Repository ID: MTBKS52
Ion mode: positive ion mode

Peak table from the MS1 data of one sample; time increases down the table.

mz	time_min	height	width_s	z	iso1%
656.612	17.70	2.9e1	4	-	-
534.499	17.70	2.7e1	6	-	-
641.590	17.70	2.3e1	7	-	-
782.732	17.70	1.2e1	7	-	-
560.515	17.71	3.0e1	4	-	-
572.516	17.71	2.3e1	3	-	-
643.601	17.71	1.9e1	5	-	-
673.882	17.71	1.9e1	3	-	-
654.696	17.71	1.7e1	4	-	-
232.020	17.71	9.2e0	3	-	-
338.350	17.72	4.8e1	6	-	-
652.669	17.72	3.8e1	3	-	-
591.557	17.72	3.3e1	3	-	-
665.669	17.72	3.2e1	3	-	-
547.505	17.72	2.7e1	8	-	-
510.501	17.72	2.5e1	3	-	-
217.112	17.72	2.1e1	12	-	-
544.475	17.72	1.7e1	4	-	-
610.446	17.72	1.1e1	2	-	-
794.763	17.72	9.1e0	6	-	-
602.568	17.72	4.2e1	5	-	-
644.612	17.72	3.9e1	10	-	-
546.502	17.72	2.7e1	9	-	-
598.619	17.72	2.3e1	4	-	-
545.494	17.72	1.6e1	3	-	-
540.544	17.73	4.4e1	4	-	-
605.570	17.73	4.4e1	6	-	-
522.505	17.73	3.3e1	5	-	-
129.989	17.73	3.0e1	4	-	-
586.522	17.73	2.4e1	14	-	-
215.131	17.73	1.9e1	7	-	-
250.182	17.73	1.5e1	6	-	-
462.869	17.73	1.3e1	4	-	-
124.090	17.73	1.3e1	9	-	-
619.598	17.74	3.6e1	7	-	-
540.552	17.74	3.6e1	8	-	-
603.567	17.74	3.2e1	6	-	-
570.591	17.74	2.8e1	5	-	-
537.925	17.74	2.5e1	5	-	-
611.633	17.74	2.1e1	3	-	-
556.584	17.74	2.0e1	5	-	-
740.714	17.74	1.8e1	4	-	-
479.428	17.74	7.1e0	4	-	-
562.530	17.75	4.0e1	6	-	-
607.596	17.75	3.7e1	4	-	-
589.544	17.75	3.6e1	4	-	-
649.646	17.75	3.5e1	6	-	-
512.521	17.75	2.8e1	4	-	-
537.515	17.75	2.8e1	7	-	-
603.549	17.75	2.7e1	6	-	-
637.650	17.75	2.7e1	7	-	-
530.842	17.75	2.1e1	3	-	-
671.606	17.75	1.9e1	3	-	-
698.632	17.75	1.6e1	5	-	-
786.813	17.75	1.1e1	3	-	-
607.580	17.76	4.1e1	5	-	-
548.514	17.76	3.5e1	6	-	-
601.527	17.76	3.1e1	5	-	-
525.521	17.76	2.8e1	4	-	-
718.740	17.76	2.8e1	4	-	-
673.640	17.76	2.2e1	5	-	-
570.474	17.76	1.8e1	3	-	-
575.517	17.77	3.2e1	4	-	-
534.503	17.77	2.5e1	4	-	-
533.496	17.77	2.0e1	7	-	-
698.653	17.77	2.0e1	4	-	-
507.470	17.77	1.8e1	4	-	-
509.481	17.77	1.7e1	8	-	-
536.527	17.77	4.6e1	4	-	-
588.543	17.77	4.3e1	4	-	-
609.614	17.77	4.1e1	3	-	-
651.664	17.81	4.1e1	6	-	-
273.900	17.82	4.6e1	4	-	-
545.734	17.82	2.7e1	2	-	-
691.637	17.82	2.3e1	4	-	-
399.819	17.83	3.1e1	3	-	-
124.961	17.84	2.0e1	5	-	-
108.965	17.86	1.7e1	3	-	-
122.965	17.88	9.1e0	8	-	-
253.916	17.88	4.3e1	4	-	-
214.892	17.88	2.0e1	4	-	-
293.864	17.89	4.4e1	3	-	-
277.870	17.90	2.2e1	5	-	-
398.759	17.90	1.6e1	2	-	-
102.095	17.92	1.4e1	4	-	-
138.995	17.93	3.7e1	5	-	-
420.789	17.93	3.1e1	2	-	-
301.905	17.93	2.7e1	5	-	-
276.893	17.93	2.2e1	4	-	-
148.475	17.93	1.3e1	7	-	-
321.896	17.93	1.3e1	2	-	-
108.962	17.93	1.2e1	6	-	-
275.893	17.94	4.8e1	4	-	-
110.524	17.94	3.8e1	7	-	-
480.721	17.94	2.5e1	4	-	-
109.023	17.94	2.2e1	12	-	-
538.719	17.94	6.1e0	2	-	-
406.795	17.94	2.5e1	10	-	-
136.464	17.94	1.5e1	11	-	-
144.988	17.95	3.9e1	4	-	-
